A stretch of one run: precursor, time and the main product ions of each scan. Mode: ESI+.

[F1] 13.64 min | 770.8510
moz = [90.9771,115.1549,129.9879,158.9640,224.0413,226.9513,250.9702,294.9398,362.9263,371.1609,518.0938];
height = [0.625,0.041,0.073,0.562,0.081,1.000,0.038,0.052,0.092,0.112,0.039];

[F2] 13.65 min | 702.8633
moz = [57.0581,77.8743,90.9771,129.9879,156.1757,158.9642,214.0491,226.9514,226.9771,362.9258,371.1635,373.1613,400.8070,584.2163];
height = [0.029,0.025,0.666,0.050,0.034,0.613,0.030,1.000,0.042,0.055,0.110,0.039,0.026,0.027];

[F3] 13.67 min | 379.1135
moz = [142.9384,149.8449,295.1763,303.3262,311.1263,320.1922,323.7852];
height = [0.687,0.058,0.068,0.161,1.000,0.058,0.057];

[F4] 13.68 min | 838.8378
moz = [90.9771,158.9640,226.9270,226.9510,294.9394,362.9247,371.1626,427.6778,430.9143,506.8213,815.2659];
height = [0.497,0.580,0.101,1.000,0.066,0.127,0.096,0.049,0.054,0.046,0.052];

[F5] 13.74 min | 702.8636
moz = [90.9771,129.9877,156.1741,158.9641,218.2303,226.9513,294.9384,303.3226,362.9259,371.1617,373.1639,394.7084,401.1731];
height = [0.672,0.036,0.064,0.625,0.174,1.000,0.045,0.053,0.068,0.110,0.026,0.025,0.028];

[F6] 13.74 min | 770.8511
moz = [90.9771,129.9880,140.9153,158.9640,221.9498,226.9273,226.9515,362.9263,371.1615,459.7976];
height = [0.616,0.050,0.031,0.511,0.100,0.065,1.000,0.114,0.111,0.045];

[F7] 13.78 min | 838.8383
moz = [61.9439,90.9772,98.9361,129.9867,158.9642,182.0149,226.9514,362.9254,371.1616,476.4601,778.9316];
height = [0.035,0.412,0.039,0.049,0.433,0.039,1.000,0.161,0.110,0.039,0.044];

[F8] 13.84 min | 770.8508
moz = [55.0303,80.9481,87.0804,90.9771,125.0264,129.9878,158.9641,226.9516,280.0306,303.3278,345.8128,362.9244,371.1614,596.4190];
height = [0.032,0.032,0.034,0.588,0.031,0.064,0.600,1.000,0.035,0.123,0.037,0.115,0.133,0.044];

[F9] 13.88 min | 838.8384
moz = [88.9850,90.9769,158.9639,226.9515,294.9409,357.2289,362.9255,371.1639,430.9112,482.2152];
height = [0.045,0.481,0.493,1.000,0.069,0.054,0.167,0.111,0.079,0.046];

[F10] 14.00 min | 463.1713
moz = [91.0547,219.9904,220.0161,369.0795,377.0867,379.0990,395.0972,397.1132,399.1290,417.1386,422.1456,435.1507,440.1554,458.1636];
height = [0.067,0.133,0.068,0.062,0.106,0.057,0.288,0.550,0.255,1.000,0.082,0.653,0.329,0.061];

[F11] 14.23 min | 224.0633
moz = [84.9380,102.9484,114.9481,132.9585,137.9640,153.9592,155.9746,156.9826,159.9454,174.9933,177.9564,200.9723,210.0124,224.0646];
height = [0.042,0.099,0.090,0.099,0.109,0.108,1.000,0.258,0.128,0.117,0.645,0.462,0.040,0.094];

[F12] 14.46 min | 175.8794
moz = [57.0705,82.0529,92.9004,93.9014,130.0159,131.0003,134.8529,135.0795,147.9690,149.0109,151.9379,152.8631,152.9398,175.8792];
height = [0.114,0.097,0.050,0.062,0.047,0.297,1.000,0.047,0.050,0.173,0.080,0.096,0.140,0.085];

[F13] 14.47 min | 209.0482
moz = [67.9356,73.0472,82.0529,117.9596,125.0826,155.9748,161.0591,167.0559,185.9280,192.9814,203.8819,203.9383,207.0336,209.0476];
height = [0.109,0.092,0.098,0.203,0.213,0.242,0.089,0.100,0.178,0.121,0.132,0.296,0.240,1.000];

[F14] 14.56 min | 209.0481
moz = [60.9551,67.9355,73.0473,82.0531,91.0580,117.9598,125.0830,135.9706,140.9746,155.9749,203.9380,207.0330,209.0473];
height = [0.088,0.213,0.132,0.168,0.143,0.361,0.170,0.126,0.094,0.206,0.376,0.181,1.000];

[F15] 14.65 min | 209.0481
moz = [67.9354,68.0500,91.0572,117.9598,135.9702,155.9747,167.0547,185.9288,193.0168,194.9954,203.8821,203.9384,207.0331,209.0478];
height = [0.142,0.109,0.102,0.269,0.141,0.233,0.107,0.166,0.163,0.132,0.128,0.310,0.252,1.000];

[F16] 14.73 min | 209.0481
moz = [67.9355,117.9599,135.9694,155.9748,185.9279,185.9971,193.0164,194.9950,203.8811,203.9381,207.0332,209.0473];
height = [0.136,0.532,0.248,0.372,0.154,0.140,0.145,0.117,0.324,0.434,0.232,1.000];

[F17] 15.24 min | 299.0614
moz = [80.1049,221.2730,268.9965,285.0285,299.0611];
height = [0.164,0.383,0.292,1.000,0.660];

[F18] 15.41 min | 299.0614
moz = [73.0472,91.0579,110.0294,268.9950,285.0280,299.0615];
height = [0.280,0.213,0.148,0.334,1.000,0.740];

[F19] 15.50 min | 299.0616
moz = [91.0581,219.8733,219.8980,268.9969,285.0287,299.0628];
height = [0.237,0.305,0.298,0.414,0.750,1.000];

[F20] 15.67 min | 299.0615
moz = [91.0581,115.1448,137.9653,219.8913,256.3075,268.9989,285.0276,299.0621];
height = [0.297,0.188,0.183,0.883,0.196,0.437,1.000,0.957];

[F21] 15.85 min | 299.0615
moz = [68.9553,91.0579,119.9289,218.9931,219.0197,268.9959,285.0296,285.0598,299.0623];
height = [0.139,0.337,0.130,0.549,0.212,0.425,1.000,0.189,0.861];

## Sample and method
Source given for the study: environmental samples
MS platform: Q Exactive
Sample: method: LC-MS/MS positive mode, Q Exactive; setting: shipboard incubation experiment; material: seawater dissolved organic matter (PPL extract)
Project: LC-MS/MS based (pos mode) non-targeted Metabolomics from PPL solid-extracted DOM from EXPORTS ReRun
